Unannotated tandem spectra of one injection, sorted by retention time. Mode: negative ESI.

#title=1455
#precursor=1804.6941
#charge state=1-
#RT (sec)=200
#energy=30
m/e Abund
94.845 14
134.530 17
188.585 17
198.990 16
304.239 100
575.529 18
714.559 25
919.325 27
920.333 23
1313.532 20
1498.018 18

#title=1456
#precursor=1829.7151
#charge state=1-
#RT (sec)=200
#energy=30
m/e Abund
126.054 17
153.421 21
304.257 100
356.840 16
380.391 15
381.126 17
394.443 17
411.903 18
417.189 17
515.910 17
539.255 16
714.467 24
714.590 22
757.207 16

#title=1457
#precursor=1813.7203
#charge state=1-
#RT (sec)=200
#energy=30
m/e Abund
78.958 22
92.853 19
185.575 22
263.096 22
291.918 23
304.240 100
523.152 21
711.389 30
732.963 23
929.357 19
930.365 35
955.597 21

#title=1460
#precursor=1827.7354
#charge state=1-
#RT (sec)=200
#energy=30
m/e Abund
106.808 11
122.441 10
132.820 10
151.385 11
155.752 11
196.399 10
304.216 17
304.254 71
382.765 11
545.359 12
714.512 16
943.373 63
944.383 100
1774.049 14

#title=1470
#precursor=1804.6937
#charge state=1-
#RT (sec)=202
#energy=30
m/e Abund
73.622 18
136.733 18
188.586 19
304.240 100
374.004 18
502.632 19
638.003 17
665.033 19
711.379 26
920.331 36
941.904 21
1130.770 27
1171.043 22
1321.331 23

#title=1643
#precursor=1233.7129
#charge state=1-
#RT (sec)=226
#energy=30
m/e Abund
87.007 36
208.122 20
290.087 100
304.263 79
312.072 84
351.245 24
534.357 22
870.505 31
1151.704 33
1173.694 83

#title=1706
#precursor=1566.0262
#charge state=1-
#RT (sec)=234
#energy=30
m/e Abund
80.651 8
85.197 9
92.124 10
98.352 9
112.669 9
195.730 9
279.232 100
281.248 78
304.260 42
711.438 13
771.520 55
782.337 10

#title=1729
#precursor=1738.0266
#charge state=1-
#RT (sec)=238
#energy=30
m/e Abund
75.559 9
78.958 10
96.969 8
102.430 8
152.995 9
241.012 19
255.233 49
303.234 33
304.253 38
481.348 8
632.468 9
711.390 11
857.516 100
1076.161 9

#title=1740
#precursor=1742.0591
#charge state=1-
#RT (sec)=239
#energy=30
m/e Abund
77.193 13
78.958 45
97.840 14
178.110 14
221.419 12
241.012 70
255.233 74
281.250 27
303.233 27
304.235 59
391.219 15
482.633 13
857.518 92
883.536 100

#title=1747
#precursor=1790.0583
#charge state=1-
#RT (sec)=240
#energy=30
m/e Abund
78.958 44
143.924 13
152.995 25
241.012 59
245.291 14
281.249 93
297.038 12
303.232 27
504.327 14
835.956 13
883.534 100
884.552 94
1119.661 13
1618.546 13

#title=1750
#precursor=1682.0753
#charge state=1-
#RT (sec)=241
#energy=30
m/e Abund
78.958 8
100.682 7
166.036 7
219.533 8
241.012 32
281.248 35
303.233 14
304.239 40
573.195 7
714.431 13
883.537 100

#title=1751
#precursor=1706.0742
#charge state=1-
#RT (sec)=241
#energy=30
m/e Abund
71.316 6
83.113 7
86.925 7
107.330 6
152.996 10
241.013 32
281.249 48
303.234 14
304.241 33
711.345 10
800.721 7
883.538 100
1527.676 7
1647.172 7

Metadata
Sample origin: Homo sapiens
Mass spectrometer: Thermo Q Exactive HF hybrid Orbitrap
Study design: Human iPSC-derived cardiomyocytes with HADHA mutation or knockout were compared with wild type after fatty acid supplementation. Untargeted lipidomics was used to study fatty acid oxidation defects and cardiolipin remodeling.
Sample: material: iPSC-derived cardiomyocytes; method: reversed phase C18, negative mode; genotype: HADHA mutant; treatment: fatty acid supplementation; mass range: highmz; time: 6 days
Title: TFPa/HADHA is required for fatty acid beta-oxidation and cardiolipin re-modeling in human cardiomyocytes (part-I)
